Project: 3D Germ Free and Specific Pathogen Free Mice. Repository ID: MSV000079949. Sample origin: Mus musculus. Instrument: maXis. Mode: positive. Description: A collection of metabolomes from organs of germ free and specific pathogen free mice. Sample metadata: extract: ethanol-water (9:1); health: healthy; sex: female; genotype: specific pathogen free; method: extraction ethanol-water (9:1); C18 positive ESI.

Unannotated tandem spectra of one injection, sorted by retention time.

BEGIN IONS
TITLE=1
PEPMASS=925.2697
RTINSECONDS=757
90.981 14
223.063 18
227.053 14
283.059 13
285.015 16
297.079 19
299.062 36
301.051 13
354.741 12
355.069 68
356.071 23
357.072 17
359.029 38
360.027 15
361.028 17
371.103 100
372.100 26
373.091 18
416.038 13
429.087 22
430.093 32
431.093 15
432.094 13
445.117 36
446.118 37
447.114 36
519.133 18
922.019 25
END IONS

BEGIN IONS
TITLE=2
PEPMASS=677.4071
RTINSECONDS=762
133.097 12
134.020 11
147.000 15
149.975 17
163.002 15
182.917 11
216.915 11
226.952 14
233.079 11
234.992 13
243.937 15
270.982 11
306.896 12
342.719 15
360.819 11
436.273 16
448.898 11
493.419 13
521.053 11
594.873 12
606.978 13
607.335 11
607.382 11
633.442 11
646.430 14
663.446 12
675.510 15
677.405 100
END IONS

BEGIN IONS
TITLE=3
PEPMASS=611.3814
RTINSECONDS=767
200.118 13
216.922 19
226.953 35
227.005 13
239.096 16
240.098 22
267.997 13
271.978 13
274.884 14
281.060 15
283.051 12
285.017 21
299.063 23
299.311 15
336.977 12
355.067 100
356.072 29
357.063 24
359.010 13
373.085 11
415.044 11
418.989 22
474.958 12
489.045 19
565.571 16
608.710 12
609.322 18
611.380 35
END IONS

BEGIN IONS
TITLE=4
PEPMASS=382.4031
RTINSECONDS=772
83.063 8
90.979 13
123.041 11
129.051 12
147.034 10
163.053 5
164.027 11
215.131 15
218.744 6
226.945 8
229.040 11
229.760 7
237.223 9
263.119 10
306.919 10
315.196 10
323.222 6
324.331 18
330.840 6
340.394 9
341.386 9
380.397 8
382.402 100
END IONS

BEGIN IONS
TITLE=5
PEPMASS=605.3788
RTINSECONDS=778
131.011 11
191.034 13
212.022 13
247.024 12
281.055 12
299.064 18
300.974 10
322.264 15
348.162 13
359.020 13
367.316 13
369.209 10
400.987 10
419.002 14
447.296 12
508.189 12
536.384 14
536.790 10
537.397 100
537.460 11
538.394 51
539.406 11
562.495 15
577.085 11
602.882 10
603.341 10
603.402 49
605.382 24
END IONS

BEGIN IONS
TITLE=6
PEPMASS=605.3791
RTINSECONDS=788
140.971 9
178.944 6
200.951 14
216.918 6
217.062 6
228.995 7
239.167 6
241.948 6
252.904 11
296.255 6
336.915 6
353.957 10
367.293 7
379.207 7
379.888 6
417.254 6
445.280 6
476.835 6
537.305 6
537.391 100
538.392 35
539.398 9
540.391 10
552.446 7
562.980 6
586.548 7
603.326 6
603.404 12
END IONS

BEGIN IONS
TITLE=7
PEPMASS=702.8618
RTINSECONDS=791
90.979 9
126.031 7
131.034 8
158.964 24
176.063 8
185.072 8
216.921 13
218.914 7
226.212 7
226.867 12
226.951 100
227.956 8
234.911 8
258.163 7
291.111 8
294.934 20
320.871 8
362.931 37
365.898 8
430.913 18
500.979 7
518.947 8
531.489 8
535.396 8
611.887 7
699.359 7
699.470 7
700.453 7
END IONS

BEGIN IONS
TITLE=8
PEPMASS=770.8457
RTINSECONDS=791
107.084 10
135.007 11
158.965 20
184.074 20
218.926 10
226.952 100
227.957 10
228.956 12
230.955 12
242.942 12
294.940 25
341.297 12
362.929 61
364.929 10
386.269 12
430.915 38
431.916 10
436.860 10
475.787 10
498.900 19
526.857 13
537.422 13
538.395 10
566.889 12
607.323 10
628.541 11
642.905 10
700.085 10
END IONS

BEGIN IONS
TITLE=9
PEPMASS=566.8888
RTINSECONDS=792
90.979 18
158.966 56
170.129 4
177.109 4
201.112 7
214.018 4
224.041 6
224.768 5
226.805 4
226.952 100
226.995 4
227.953 4
228.962 4
230.985 7
252.876 4
282.076 4
296.899 5
296.988 4
299.302 4
300.320 4
312.326 4
359.787 4
362.913 5
543.356 4
544.348 6
564.377 5
565.139 5
565.376 4
END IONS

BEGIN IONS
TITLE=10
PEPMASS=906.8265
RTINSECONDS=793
87.045 12
90.975 13
91.983 12
158.962 23
203.133 15
218.923 13
226.952 95
228.954 12
242.919 12
294.938 23
362.922 67
407.210 12
430.915 100
431.914 13
498.900 38
499.894 18
501.121 14
566.878 46
567.891 15
597.026 12
624.850 15
634.876 23
642.835 11
702.859 22
770.854 12
800.456 11
830.965 11
841.467 12
END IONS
